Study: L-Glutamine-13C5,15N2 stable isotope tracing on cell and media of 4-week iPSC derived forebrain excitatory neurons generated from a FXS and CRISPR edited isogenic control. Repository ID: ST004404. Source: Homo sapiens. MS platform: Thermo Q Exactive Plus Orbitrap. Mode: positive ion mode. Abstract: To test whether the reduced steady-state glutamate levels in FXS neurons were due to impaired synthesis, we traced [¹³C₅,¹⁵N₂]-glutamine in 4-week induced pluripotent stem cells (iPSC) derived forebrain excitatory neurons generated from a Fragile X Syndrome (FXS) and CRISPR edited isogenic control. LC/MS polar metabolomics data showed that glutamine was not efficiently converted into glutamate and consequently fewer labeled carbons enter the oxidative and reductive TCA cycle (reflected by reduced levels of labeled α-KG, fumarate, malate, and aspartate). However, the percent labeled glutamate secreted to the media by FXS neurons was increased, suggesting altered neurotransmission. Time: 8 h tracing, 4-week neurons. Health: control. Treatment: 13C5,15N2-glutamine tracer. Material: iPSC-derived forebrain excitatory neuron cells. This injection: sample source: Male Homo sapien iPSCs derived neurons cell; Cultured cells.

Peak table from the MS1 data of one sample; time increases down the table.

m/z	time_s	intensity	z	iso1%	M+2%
162.929	541	3.5e4	-	-	-
186.149	541	3.3e4	-	-	-
153.066	543	4.8e4	-	-	-
205.086	543	3.2e4	-	-	-
90.092	544	5.6e5	-	-	-
241.180	544	4.4e4	-	-	-
232.170	544	3.6e4	-	-	-
200.201	544	3.2e4	-	-	-
418.111	546	8.0e4	-	-	-
297.971	546	4.7e4	-	-	-
74.099	546	4.5e4	-	-	-
257.978	547	1.4e5	-	-	-
251.970	547	5.6e4	-	-	-
275.976	547	4.5e4	-	-	-
168.946	547	4.1e4	-	-	-
208.047	547	4.1e4	-	-	-
226.937	547	3.9e4	-	-	-
75.064	547	3.9e4	-	-	-
140.959	547	3.8e4	-	-	-
235.996	548	3.8e5	-	-	-
296.055	548	7.7e4	-	-	-
277.010	548	7.2e4	-	-	-
318.037	548	3.7e4	-	-	-
150.103	548	3.5e4	-	-	-
330.119	550	4.8e4	-	-	-
365.117	550	4.7e4	-	-	-
232.031	550	4.3e4	-	-	-
273.952	550	4.3e4	-	-	-
400.244	550	3.3e4	-	-	-
192.033	551	5.6e5	1	5	-
146.027	551	2.3e5	-	-	-
360.150	551	1.1e5	-	-	-
173.165	551	3.6e4	-	-	-
135.081	551	3.5e4	-	-	-
111.069	551	3.5e4	-	-	-
195.975	551	3.3e4	-	-	-
91.030	553	1.6e5	-	-	-
439.975	553	5.3e4	-	-	-
324.129	553	5.0e4	-	-	-
170.081	553	4.5e4	-	-	-
100.022	553	4.1e4	-	-	-
117.091	553	3.9e4	-	-	-
342.139	553	3.7e4	-	-	-
108.056	553	3.5e4	-	-	-
255.028	553	3.5e4	-	-	-
263.013	554	4.9e5	-	-	-
96.081	554	4.8e5	-	-	-
289.977	554	9.7e4	-	-	-
304.027	554	8.9e4	-	-	-
311.959	554	6.3e4	-	-	-
278.987	554	6.0e4	-	-	-
288.979	554	5.3e4	-	-	-
721.068	554	4.5e4	-	-	-
286.991	554	4.0e4	-	-	-
586.214	554	3.4e4	-	-	-
100.113	556	9.0e5	-	-	-
284.995	556	3.4e5	-	-	-
265.009	556	5.0e4	-	-	-
300.969	556	4.5e4	-	-	-
175.090	556	4.1e4	-	-	-
382.083	556	4.0e4	-	-	-
249.045	557	2.6e5	-	-	-
215.114	557	2.3e5	-	-	-
306.977	557	1.3e5	-	-	-
326.009	557	7.9e4	-	-	-
271.027	557	6.1e4	-	-	-
331.003	557	4.8e4	-	-	-
324.975	557	4.4e4	-	-	-
411.197	557	4.3e4	-	-	-
84.064	557	3.7e4	-	-	-
285.021	559	5.8e4	-	-	-
475.098	559	4.3e4	-	-	-
197.129	560	5.8e4	-	-	-
453.343	560	5.5e4	-	-	-
130.123	560	5.0e4	-	-	-
75.058	560	5.0e4	-	-	-
143.118	560	4.9e4	-	-	-
237.164	560	4.6e4	-	-	-
281.164	560	4.1e4	-	-	-
136.112	560	3.7e4	-	-	-
192.102	560	3.7e4	-	-	-
126.103	560	3.6e4	-	-	-
183.113	560	3.5e4	-	-	-
90.092	561	6.9e5	-	-	-
142.027	561	1.1e5	-	-	-
369.104	561	8.5e4	-	-	-
140.071	561	5.0e4	-	-	-
180.087	561	4.9e4	-	-	-
228.171	561	4.0e4	-	-	-
186.197	561	3.5e4	-	-	-
200.128	561	3.4e4	-	-	-
186.149	561	3.3e4	-	-	-
211.105	563	5.3e5	1	10	-
542.236	563	2.5e5	1	23	-
273.145	563	2.5e5	-	-	-
189.123	563	1.7e5	-	-	-
252.119	563	1.3e5	-	-	-
520.254	563	1.0e5	-	-	-
145.934	563	6.4e4	-	-	-
661.287	563	5.3e4	-	-	-
232.141	563	5.0e4	-	-	-
383.217	563	4.9e4	-	-	-
271.114	563	4.8e4	-	-	-
375.099	563	4.2e4	-	-	-
160.181	563	4.2e4	-	-	-
226.180	563	3.6e4	-	-	-
175.123	563	3.6e4	-	-	-
353.129	564	5.2e5	1	17	-
233.087	564	1.3e5	-	-	-
353.192	564	1.1e5	-	-	-
552.256	564	7.4e4	-	-	-
233.075	564	6.7e4	-	-	-
445.165	564	6.5e4	-	-	-
417.377	564	5.9e4	-	-	-
164.009	564	5.8e4	-	-	-
315.078	564	5.5e4	-	-	-
234.185	564	5.4e4	-	-	-
160.116	564	5.1e4	-	-	-
200.165	564	3.5e4	-	-	-
302.196	564	3.5e4	-	-	-
375.111	566	1.3e5	-	-	-
455.186	566	7.2e4	-	-	-
293.096	566	4.2e4	-	-	-
212.128	566	4.2e4	-	-	-
207.972	566	3.8e4	-	-	-
110.097	566	3.2e4	-	-	-
262.049	567	1.1e5	-	-	-
277.062	567	7.1e4	-	-	-
185.990	567	7.1e4	-	-	-
155.107	567	5.0e4	-	-	-
102.067	567	4.3e4	-	-	-
197.009	569	6.4e4	-	-	-
239.014	570	9.4e4	-	-	-
209.059	572	8.4e4	-	-	-
243.033	573	1.8e5	-	-	-
285.093	573	1.6e5	-	-	-
271.963	573	9.7e4	-	-	-
284.059	573	7.8e4	-	-	-
203.053	573	6.2e4	-	-	-
228.000	573	5.5e4	-	-	-
135.092	573	5.4e4	-	-	-
154.123	573	5.2e4	-	-	-
260.044	573	4.6e4	-	-	-
175.090	573	3.4e4	-	-	-
244.067	575	2.1e5	-	-	-
265.015	575	8.9e4	-	-	-
301.071	575	8.3e4	-	-	-
150.092	575	4.5e4	-	-	-
178.098	575	4.2e4	-	-	-
349.037	576	2.2e5	-	-	-
137.082	576	1.1e5	-	-	-
236.165	576	6.1e4	-	-	-
300.037	576	4.1e4	-	-	-
217.155	576	4.0e4	-	-	-
180.087	576	3.9e4	-	-	-
133.100	576	3.9e4	-	-	-
385.074	577	1.9e5	-	-	-
207.107	577	1.2e5	-	-	-
447.048	577	1.1e5	-	-	-
263.067	577	9.7e4	-	-	-
405.079	577	4.9e4	-	-	-
176.092	577	3.7e4	-	-	-
403.084	579	5.4e5	-	-	-
425.066	579	3.4e5	1	19	-
366.063	579	9.3e4	-	-	-
527.158	579	9.0e4	-	-	-
185.092	579	7.9e4	-	-	-
140.053	579	7.5e4	-	-	-
106.053	579	7.5e4	-	-	-
416.077	579	6.1e4	-	-	-
110.097	579	5.1e4	-	-	-
157.989	579	4.6e4	-	-	-
71.069	579	4.4e4	-	-	-
221.074	579	3.9e4	-	-	-
167.107	579	3.8e4	-	-	-
124.041	580	2.2e5	-	-	-
239.070	580	1.8e5	-	-	-
223.075	580	9.0e4	-	-	-
163.033	580	7.4e4	-	-	-
133.125	580	7.1e4	-	-	-
371.019	580	7.0e4	-	-	-
241.085	580	6.0e4	-	-	-
87.045	580	5.8e4	-	-	-
159.100	580	5.4e4	-	-	-
186.124	580	5.0e4	-	-	-
164.070	580	4.7e4	-	-	-
72.083	580	4.6e4	-	-	-
204.087	580	4.4e4	-	-	-
212.033	580	4.4e4	-	-	-
213.094	580	3.6e4	-	-	-
393.001	582	1.1e5	-	-	-
136.950	582	6.7e4	-	-	-
134.060	582	4.1e4	-	-	-
81.070	582	3.5e4	-	-	-
74.061	583	9.2e5	-	-	-
104.110	583	5.0e5	-	-	-
371.112	583	6.6e4	-	-	-
309.156	583	4.2e4	-	-	-
137.984	585	9.4e4	-	-	-
164.107	585	4.9e4	-	-	-
